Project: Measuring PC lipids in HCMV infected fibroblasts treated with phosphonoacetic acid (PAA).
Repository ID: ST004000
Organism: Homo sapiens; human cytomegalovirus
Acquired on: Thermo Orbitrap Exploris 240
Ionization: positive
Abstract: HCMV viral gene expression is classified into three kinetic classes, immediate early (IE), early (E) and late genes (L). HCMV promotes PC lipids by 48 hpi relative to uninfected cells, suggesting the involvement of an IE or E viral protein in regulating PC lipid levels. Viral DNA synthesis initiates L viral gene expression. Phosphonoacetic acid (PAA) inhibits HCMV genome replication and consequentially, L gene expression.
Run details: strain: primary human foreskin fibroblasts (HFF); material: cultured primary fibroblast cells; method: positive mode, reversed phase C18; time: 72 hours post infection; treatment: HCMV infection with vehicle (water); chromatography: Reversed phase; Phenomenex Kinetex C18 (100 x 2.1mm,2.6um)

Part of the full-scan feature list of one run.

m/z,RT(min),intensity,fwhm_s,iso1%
825.6937,11.46,2.9e5,8,59
894.7545,11.46,2.5e5,8,59
844.7388,11.46,2.4e5,11,50
978.8484,11.46,8.5e4,6,-
886.7860,11.46,7.3e4,8,-
782.7231,11.47,1.9e5,9,78
841.6680,11.47,1.3e5,10,-
900.8020,11.47,8.4e4,9,-
872.6504,11.47,8.2e4,9,-
614.4832,11.47,7.5e4,13,-
907.2601,11.47,7.1e4,14,-
825.7730,11.47,6.3e4,9,-
812.5413,11.49,8.4e4,30,-
510.0522,11.49,8.0e4,40,-
624.8470,11.50,8.7e4,28,-
688.6028,11.52,4.3e5,6,58
730.6497,11.52,2.1e5,5,47
772.6964,11.52,2.0e5,5,49
237.1960,11.52,7.5e4,4,-
710.5905,11.54,9.0e4,4,-
789.6196,11.54,8.3e4,8,-
468.3889,11.54,7.8e4,5,-
556.2548,11.54,6.4e4,8,-
870.7545,11.55,2.9e5,12,84
1499.4106,11.55,2.2e5,5,78
954.8473,11.55,1.8e5,9,60
912.8021,11.55,1.4e5,11,55
1498.4115,11.55,1.3e5,5,-
940.8313,11.55,1.2e5,9,73
926.8174,11.55,1.1e5,5,-
838.8383,11.55,6.8e4,10,-
808.7387,11.57,3.7e5,7,61
892.8318,11.57,2.5e5,8,55
850.7856,11.57,2.0e5,8,-
394.3466,11.57,6.4e4,9,-
916.8323,11.58,3.6e5,10,65
851.7095,11.58,2.1e5,10,51
930.8481,11.60,5.9e5,11,61
888.8011,11.60,4.9e5,12,65
680.6340,11.60,4.5e5,5,56
722.6811,11.60,4.3e5,6,56
920.7707,11.60,1.6e5,9,82
659.5156,11.60,1.0e5,7,-
643.5425,11.62,4.8e5,6,43
902.8167,11.62,3.0e5,12,-
708.6651,11.62,2.4e5,7,65
694.6497,11.62,2.3e5,5,43
638.5871,11.62,2.2e5,5,47
1004.8624,11.62,9.6e4,9,-
531.4619,11.62,7.4e4,16,-
680.7029,11.62,7.3e4,24,-
939.8208,11.63,1.2e5,17,-
624.2359,11.63,1.1e5,17,-
496.4200,11.63,7.3e4,11,-
952.8328,11.65,1.5e5,9,-
660.6138,11.65,1.1e5,35,-
240.2322,11.66,8.8e4,44,-
834.7543,11.68,5.9e5,9,58
914.8169,11.68,3.0e5,18,57
748.6965,11.68,2.3e5,8,47
669.5577,11.68,1.2e5,8,-
839.7099,11.68,1.1e5,5,-
438.3787,11.68,7.0e4,13,-
866.8164,11.70,8.3e5,5,48
852.8013,11.70,5.8e5,6,59
664.6027,11.70,4.1e5,9,67
706.6497,11.70,3.3e5,8,44
801.6943,11.70,3.2e5,5,65
415.2724,11.70,2.4e5,115,-
735.6844,11.70,8.0e4,9,-
720.6654,11.71,1.8e5,7,-
946.7865,11.71,1.4e5,7,-
201.2043,11.71,1.2e5,28,-
559.4934,11.71,9.2e4,25,-
488.8724,11.71,8.3e4,29,-
700.2531,11.71,7.7e4,13,-
687.2012,11.71,7.0e4,9,-
619.5422,11.73,9.0e5,5,61
735.5471,11.73,4.8e5,5,-
1216.0957,11.73,3.9e5,4,-
652.6712,11.73,3.7e5,31,-
656.6341,11.73,3.3e5,5,42
1212.1427,11.73,2.6e5,4,-
903.8200,11.73,2.1e5,5,-
698.6808,11.73,2.0e5,4,-
422.3265,11.73,1.3e5,16,-
312.3261,11.73,1.1e5,24,-
753.5678,11.73,1.0e5,10,-
582.8619,11.73,9.5e4,24,-
741.6291,11.74,5.2e5,5,47
507.3871,11.74,2.6e5,32,-
352.8976,11.74,1.6e5,37,-
430.3891,11.74,1.6e5,12,-
1104.8968,11.74,1.5e5,5,-
300.0722,11.74,9.6e4,13,-
467.3822,11.74,8.9e4,13,-
791.5623,11.74,8.3e4,20,-
558.4516,11.74,6.9e4,11,-
532.3994,11.76,2.0e5,24,-
611.1845,11.76,9.9e4,15,-
610.6244,11.76,9.1e4,9,-
577.4210,11.76,7.9e4,14,-
318.2444,11.76,7.2e4,25,-
838.8373,11.78,8.9e4,8,-
843.6837,11.79,4.7e5,7,70
860.7697,11.79,4.3e5,11,58
1573.4295,11.79,1.5e5,4,-
515.8909,11.79,1.2e5,94,-
274.2739,11.79,9.2e4,10,-
533.4389,11.79,8.6e4,20,-
896.7699,11.81,5.3e5,6,58
938.8168,11.81,2.2e5,6,-
386.3784,11.81,1.9e5,7,-
1217.9876,11.81,1.6e5,4,69
1575.4293,11.81,1.5e5,4,-
283.2631,11.81,1.4e5,26,-
226.1994,11.81,1.2e5,10,-
520.4358,11.81,1.0e5,8,-
778.5895,11.81,8.3e4,53,-
1268.1262,11.82,9.3e5,5,113
710.6807,11.82,7.9e5,6,50
661.5319,11.82,5.5e5,6,49
1035.8350,11.82,3.7e5,6,62
980.8627,11.82,2.8e5,6,62
517.4466,11.82,1.3e5,24,-
952.8329,11.82,1.1e5,5,-
520.3994,11.82,1.0e5,21,-
906.2597,11.82,9.6e4,15,-
695.5734,11.84,7.6e5,6,50
210.2046,11.84,2.4e5,40,-
871.6475,11.84,1.2e5,5,-
562.4467,11.84,9.7e4,8,-
726.5021,11.84,8.1e4,20,-
746.6811,11.86,7.1e5,6,50
760.6952,11.86,5.3e5,8,58
711.5475,11.86,2.0e5,4,-
878.7289,11.86,1.1e5,6,-
590.4777,11.86,9.8e4,10,-
872.7699,11.87,9.4e5,19,60
992.8633,11.87,1.6e5,10,-
702.8631,11.87,1.4e5,19,-
570.4572,11.87,1.4e5,21,-
910.7857,11.87,1.3e5,6,-
869.6993,11.89,5.1e5,9,75
1006.8799,11.89,3.6e5,5,86
928.8324,11.89,2.7e5,16,78
964.8327,11.89,2.4e5,7,88
978.8482,11.89,2.1e5,6,64
1244.0019,11.89,1.8e5,7,-
927.7409,11.89,1.7e5,6,-
550.4098,11.89,1.1e5,16,-
852.8024,11.90,2.7e5,6,-
957.8671,11.90,2.5e5,21,-
993.8674,11.90,2.2e5,5,-
877.7252,11.90,1.7e5,15,-
946.8424,11.90,1.6e5,5,-
300.0722,11.90,1.0e5,18,-
596.6083,11.90,9.0e4,8,-
772.6966,11.92,9.1e5,5,66
734.6809,11.92,9.0e5,5,45
776.7278,11.92,6.5e5,6,55
748.6964,11.92,6.3e5,5,56
786.7123,11.92,5.9e5,5,60
810.7546,11.92,4.7e5,6,59
743.6451,11.92,2.8e5,5,45
855.7322,11.92,2.6e5,7,-
895.8521,11.92,1.6e5,5,-
546.4518,11.92,1.6e5,22,-
694.7186,11.92,1.5e5,28,-
453.4776,11.92,7.9e4,7,-
221.1172,11.92,7.5e4,15,-
721.5893,11.94,6.6e5,6,64
697.5890,11.94,6.4e5,5,-
479.4078,11.94,1.5e5,9,-
1245.0046,11.94,1.3e5,9,-
530.4203,11.94,1.0e5,10,-
496.4194,11.94,7.9e4,10,-
687.5474,11.95,6.2e5,5,46
1315.2026,11.95,5.2e5,5,90
762.7120,11.95,4.5e5,6,69
678.6182,11.95,2.9e5,4,46
713.5635,11.95,1.0e5,4,-
419.3156,11.95,9.3e4,13,-
311.2345,11.95,9.0e4,28,-
473.4400,11.95,7.3e4,8,-
879.7407,11.97,8.4e5,10,67
940.8326,11.97,7.1e5,6,59
982.8792,11.97,6.8e5,8,85
968.8630,11.97,5.2e5,8,78
954.8481,11.97,3.9e5,9,59
903.7414,11.97,3.3e5,6,68
1320.1580,11.97,3.3e5,5,122
1061.8510,11.97,3.0e5,6,69
991.8521,11.97,1.4e5,5,-
990.8485,11.97,1.1e5,9,-
251.1643,11.97,9.6e4,11,-
1057.8985,11.97,8.6e4,5,-
920.8591,11.99,6.3e5,14,63
948.8021,11.99,5.0e5,6,56
633.5579,11.99,1.9e5,4,-
